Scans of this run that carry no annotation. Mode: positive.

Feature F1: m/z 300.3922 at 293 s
184.117	999
282.148	316
224.155	307
217.121	296
240.093	199
122.989	166
241.051	162
266.108	148
258.118	147
166.101	123

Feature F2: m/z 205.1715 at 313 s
177.094	999
151.098	969
159.107	945
163.111	737
121.079	590
175.027	398
119.076	331
187.057	192
145.114	135
173.019	133

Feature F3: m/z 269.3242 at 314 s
251.092	999
207.079	587
209.088	515
225.078	458
141.039	391
233.095	336
219.097	197
165.091	164
181.101	127
205.100	105

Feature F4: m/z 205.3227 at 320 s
151.132	999
177.080	968
159.031	581
163.085	567
121.063	550
187.051	365
149.125	232
122.001	146
146.995	120
117.128	115

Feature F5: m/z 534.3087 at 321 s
428.064	999
429.069	404
474.120	120
516.115	106
490.053	106
472.111	98
517.048	87
515.103	58
426.226	48
427.200	47

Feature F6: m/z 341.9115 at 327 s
282.157	999
256.236	324
323.032	307
322.070	252
243.105	238
283.139	179
331.106	178
295.029	157
312.047	150
324.146	144

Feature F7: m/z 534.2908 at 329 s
516.102	999
517.163	554
489.179	545
486.108	519
515.204	449
177.056	412
472.071	407
504.156	389
514.158	386
428.089	373

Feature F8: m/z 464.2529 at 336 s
374.119	999
446.142	500
375.123	189
445.175	107
404.121	102
447.141	100
344.106	59
376.133	45
302.057	42
386.044	28

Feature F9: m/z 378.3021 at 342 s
220.053	999
342.025	174
360.078	148
221.039	141
123.071	97
192.039	44
343.088	29
361.062	26

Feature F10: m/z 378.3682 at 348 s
220.047	999
360.104	305
342.088	160
361.162	136
221.070	95
359.122	64
335.114	62
192.046	55
319.125	50
351.052	47

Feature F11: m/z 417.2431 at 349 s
399.187	999
381.140	639
321.180	549
363.182	369
303.089	295
319.097	279
401.191	271
335.105	259
353.171	243
275.151	237

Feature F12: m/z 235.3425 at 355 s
189.082	999
215.099	499
217.108	471
187.037	260
197.053	185
151.124	91
161.102	85
171.112	71
169.116	55
176.035	53

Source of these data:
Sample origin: Fungi
Acquired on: amaZon X
Preparation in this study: Crude extracts of fungal strains in pure culture analysed by UPLC-ESI-MS/MS on an amaZon X ion trap.
Sample: material: crude extract of pure fungal culture; setting: root endosphere isolate; method: UPLC-ESI-MS/MS, amaZon X
Project: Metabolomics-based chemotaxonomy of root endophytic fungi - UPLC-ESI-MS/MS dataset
